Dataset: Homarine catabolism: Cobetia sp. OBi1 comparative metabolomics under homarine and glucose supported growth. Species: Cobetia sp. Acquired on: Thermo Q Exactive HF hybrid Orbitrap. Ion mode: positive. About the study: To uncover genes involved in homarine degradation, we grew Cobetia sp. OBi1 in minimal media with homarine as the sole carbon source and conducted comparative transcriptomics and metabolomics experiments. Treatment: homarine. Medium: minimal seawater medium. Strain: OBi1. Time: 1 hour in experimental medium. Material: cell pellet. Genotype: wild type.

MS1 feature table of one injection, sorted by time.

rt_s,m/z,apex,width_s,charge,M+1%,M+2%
1138,189.099,9.1e3,22,-,-,-
1138,218.896,8.9e3,123,-,-,-
1138,126.055,8.4e3,56,-,-,-
1140,224.909,1.7e4,152,-,-,-
1140,151.097,9.1e3,9,-,-,-
1142,73.077,9.0e4,4,-,-,-
1142,153.090,8.9e4,4,-,-,-
1142,156.991,7.9e4,61,-,-,-
1142,291.069,7.2e4,3,-,-,-
1142,115.087,6.9e4,43,-,-,-
1142,112.087,5.6e4,4,-,-,-
1142,98.061,5.2e4,4,-,-,-
1142,80.948,4.2e4,6,-,-,-
1142,130.050,3.9e4,5,-,-,-
1142,148.106,3.9e4,4,-,-,-
1142,139.052,3.8e4,5,-,-,-
1142,117.114,3.6e4,6,-,-,-
1142,84.045,3.4e4,4,-,-,-
1142,117.066,2.8e4,4,-,-,-
1142,198.017,1.9e4,33,-,-,-
1142,145.097,1.8e4,5,-,-,-
1142,130.098,1.8e4,32,-,-,-
1142,99.092,1.8e4,6,-,-,-
1142,128.082,1.8e4,10,-,-,-
1142,224.979,1.6e4,15,-,-,-
1142,126.103,1.5e4,6,-,-,-
1142,156.077,1.5e4,13,-,-,-
1142,141.066,1.3e4,6,-,-,-
1142,204.913,1.2e4,15,-,-,-
1142,152.082,1.2e4,11,-,-,-
1142,103.051,1.2e4,38,-,-,-
1142,132.077,9.9e3,20,-,-,-
1143,250.051,9.0e3,38,-,-,-
1145,229.073,9.2e3,80,-,-,-
1147,180.904,9.4e3,186,-,-,-
1149,178.058,9.1e3,17,-,-,-
1149,158.097,8.2e3,49,-,-,-
1151,431.014,8.3e3,13,-,-,-
1152,102.075,9.9e3,65,-,-,-
1152,234.911,8.3e3,50,-,-,-
1152,136.946,7.8e3,13,-,-,-
1154,106.046,1.1e4,22,-,-,-
1155,228.232,7.9e3,53,-,-,-
1156,161.092,5.4e4,7,-,-,-
1156,196.108,3.3e4,5,-,-,-
1156,80.948,2.1e4,10,-,-,-
1156,148.061,1.9e4,7,-,-,-
1156,152.082,8.2e3,28,-,-,-
1157,223.945,9.1e3,35,-,-,-
1157,182.024,7.8e3,32,-,-,-
1159,179.064,8.5e3,33,-,-,-
1159,134.097,8.2e3,33,-,-,-
1160,180.160,6.0e4,93,-,-,-
1160,120.056,1.9e4,20,-,-,-
1160,97.051,1.2e4,12,-,-,-
1160,120.081,8.0e3,11,-,-,-
1161,158.154,4.2e4,55,-,-,-
1161,106.066,9.7e3,23,-,-,-
1161,144.081,8.7e3,26,-,-,-
1161,202.918,8.0e3,12,-,-,-
1163,148.112,9.9e3,58,-,-,-
1166,468.855,7.8e3,46,-,-,-
1167,176.962,9.5e3,80,-,-,-
1167,141.114,8.3e3,101,-,-,-
1167,165.091,8.0e3,28,-,-,-
1168,93.041,8.8e3,11,-,-,-
1170,136.103,8.4e3,7,-,-,-
1170,135.102,8.2e3,45,-,-,-
1171,186.185,1.0e4,65,-,-,-
1171,318.113,9.3e3,20,-,-,-
1171,209.154,8.0e3,50,-,-,-
1177,259.951,8.4e3,21,-,-,-
1181,93.041,8.1e3,16,-,-,-
1182,139.087,8.2e3,70,-,-,-
1183,124.059,1.7e4,38,-,-,-
1183,172.153,1.5e4,54,-,-,-
1183,119.061,8.3e3,44,-,-,-
1184,147.978,8.5e3,138,-,-,-
1184,318.113,8.0e3,23,-,-,-
1184,156.102,7.9e3,34,-,-,-
1185,199.181,1.6e4,67,-,-,-
1185,223.955,8.0e3,126,-,-,-
1186,356.881,9.3e3,83,-,-,-
1186,150.092,8.1e3,11,-,-,-
1187,216.095,1.1e4,61,-,-,-
1188,469.939,9.1e3,67,-,-,-
1189,136.946,8.4e3,66,-,-,-
1190,161.092,3.6e4,3,-,-,-
1190,162.076,3.4e4,3,-,-,-
1190,159.077,2.3e4,6,-,-,-
1190,196.108,8.8e3,14,-,-,-
1192,204.913,1.0e4,114,-,-,-
1192,496.872,9.1e3,51,-,-,-
1193,136.971,1.0e4,110,-,-,-
1193,138.969,8.7e3,33,-,-,-
1194,402.884,9.5e3,34,-,-,-
1201,132.077,8.1e3,46,-,-,-
1204,416.862,8.3e3,33,-,-,-
1204,234.911,7.9e3,10,-,-,-
1205,136.076,1.0e4,40,-,-,-
